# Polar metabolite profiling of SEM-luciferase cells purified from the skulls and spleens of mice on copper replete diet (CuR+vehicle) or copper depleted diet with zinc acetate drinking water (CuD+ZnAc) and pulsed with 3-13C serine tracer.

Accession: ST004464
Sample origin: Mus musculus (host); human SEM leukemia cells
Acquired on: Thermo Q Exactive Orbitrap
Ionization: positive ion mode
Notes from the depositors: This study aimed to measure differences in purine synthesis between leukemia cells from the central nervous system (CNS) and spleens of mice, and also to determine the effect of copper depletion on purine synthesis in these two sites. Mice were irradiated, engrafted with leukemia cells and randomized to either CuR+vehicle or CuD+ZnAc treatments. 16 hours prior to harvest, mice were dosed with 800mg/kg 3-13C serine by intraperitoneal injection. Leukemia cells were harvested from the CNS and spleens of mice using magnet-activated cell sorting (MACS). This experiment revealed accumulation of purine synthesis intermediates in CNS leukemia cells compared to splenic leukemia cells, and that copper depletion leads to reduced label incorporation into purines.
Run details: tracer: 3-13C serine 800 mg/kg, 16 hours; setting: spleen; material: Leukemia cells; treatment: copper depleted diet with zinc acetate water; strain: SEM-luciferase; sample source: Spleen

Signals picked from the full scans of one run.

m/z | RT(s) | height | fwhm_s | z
238.103 | 919 | 6.9e4 | 36 | -
283.069 | 919 | 6.7e4 | 29 | -
278.202 | 919 | 5.0e4 | 8 | -
456.912 | 920 | 2.6e5 | 19 | -
464.345 | 920 | 8.2e4 | 114 | -
136.075 | 920 | 7.0e4 | 244 | -
156.990 | 920 | 6.7e4 | 111 | -
316.198 | 920 | 6.1e4 | 7 | -
196.006 | 920 | 5.8e4 | 14 | -
267.076 | 920 | 5.8e4 | 15 | -
164.070 | 920 | 5.7e4 | 6 | -
184.169 | 920 | 5.6e4 | 14 | -
295.215 | 920 | 5.4e4 | 13 | -
204.085 | 920 | 5.2e4 | 32 | -
110.060 | 920 | 4.9e4 | 13 | -
434.931 | 921 | 9.8e4 | 18 | -
437.320 | 921 | 5.6e4 | 11 | -
242.134 | 921 | 5.4e4 | 12 | -
119.085 | 923 | 2.1e5 | 11 | -
216.156 | 923 | 9.0e4 | 126 | -
202.143 | 923 | 6.9e4 | 46 | -
145.133 | 923 | 6.6e4 | 25 | -
506.224 | 923 | 6.3e4 | 12 | -
200.091 | 923 | 5.9e4 | 15 | -
146.092 | 923 | 5.4e4 | 25 | -
219.054 | 923 | 4.6e4 | 8 | -
344.190 | 923 | 4.5e4 | 14 | -
137.070 | 924 | 5.9e4 | 12 | -
227.125 | 924 | 5.6e4 | 27 | -
89.079 | 924 | 5.5e4 | 24 | -
183.964 | 925 | 6.2e4 | 16 | -
196.132 | 927 | 6.9e4 | 78 | -
147.080 | 927 | 6.7e4 | 19 | -
165.067 | 927 | 6.4e4 | 14 | -
178.049 | 927 | 6.1e4 | 19 | -
358.279 | 927 | 5.8e4 | 27 | -
99.055 | 927 | 5.5e4 | 12 | -
196.169 | 927 | 5.4e4 | 18 | -
118.082 | 928 | 8.0e4 | 9 | -
256.148 | 930 | 6.7e4 | 49 | -
168.138 | 930 | 5.5e4 | 12 | -
300.205 | 931 | 5.9e4 | 59 | -
195.137 | 931 | 5.4e4 | 20 | -
194.080 | 932 | 6.7e4 | 44 | -
164.070 | 932 | 6.4e4 | 13 | -
297.231 | 932 | 5.0e4 | 8 | -
224.161 | 933 | 7.3e4 | 28 | -
70.065 | 933 | 6.3e4 | 9 | -
183.101 | 933 | 5.4e4 | 25 | -
278.202 | 933 | 5.1e4 | 11 | -
333.286 | 933 | 5.1e4 | 14 | -
140.106 | 935 | 7.1e4 | 114 | -
150.091 | 935 | 4.7e4 | 7 | -
714.611 | 937 | 7.8e4 | 14 | -
397.357 | 938 | 9.0e4 | 100 | -
284.212 | 938 | 6.5e4 | 49 | -
280.181 | 938 | 6.3e4 | 9 | -
181.060 | 938 | 5.5e4 | 22 | -
282.106 | 938 | 5.3e4 | 14 | -
97.076 | 938 | 5.2e4 | 8 | -
193.143 | 938 | 5.0e4 | 24 | -
119.085 | 939 | 2.4e5 | 16 | -
710.045 | 939 | 9.8e4 | 52 | -
100.086 | 939 | 9.7e4 | 67 | -
310.299 | 939 | 8.6e4 | 105 | -
337.315 | 939 | 8.4e4 | 127 | -
283.069 | 939 | 7.9e4 | 58 | -
252.117 | 939 | 6.5e4 | 52 | -
181.158 | 939 | 6.5e4 | 36 | -
268.147 | 939 | 6.4e4 | 28 | -
340.332 | 939 | 6.4e4 | 39 | -
239.123 | 939 | 6.3e4 | 24 | -
170.153 | 939 | 6.2e4 | 56 | -
208.059 | 939 | 6.0e4 | 25 | -
142.049 | 939 | 6.0e4 | 25 | -
296.247 | 939 | 5.1e4 | 15 | -
281.165 | 939 | 5.0e4 | 9 | -
100.039 | 939 | 4.9e4 | 12 | -
202.107 | 940 | 7.4e4 | 38 | -
123.116 | 940 | 7.0e4 | 61 | -
302.221 | 940 | 6.9e4 | 47 | -
201.167 | 940 | 6.7e4 | 18 | -
577.381 | 940 | 6.1e4 | 5 | -
709.902 | 941 | 1.2e5 | 38 | -
358.185 | 941 | 6.0e4 | 9 | -
155.117 | 941 | 5.6e4 | 12 | -
489.332 | 941 | 5.5e4 | 6 | -
356.152 | 941 | 5.2e4 | 9 | -
173.132 | 941 | 4.9e4 | 8 | -
399.373 | 943 | 1.1e5 | 84 | -
234.181 | 943 | 5.9e4 | 18 | -
372.219 | 943 | 5.3e4 | 7 | -
710.188 | 944 | 9.0e4 | 47 | -
171.076 | 945 | 7.0e4 | 75 | -
236.124 | 945 | 6.4e4 | 45 | -
207.122 | 945 | 5.8e4 | 26 | -
143.081 | 946 | 7.2e4 | 156 | -
167.106 | 946 | 6.7e4 | 56 | -
163.147 | 946 | 6.6e4 | 89 | -
204.085 | 946 | 5.8e4 | 14 | -
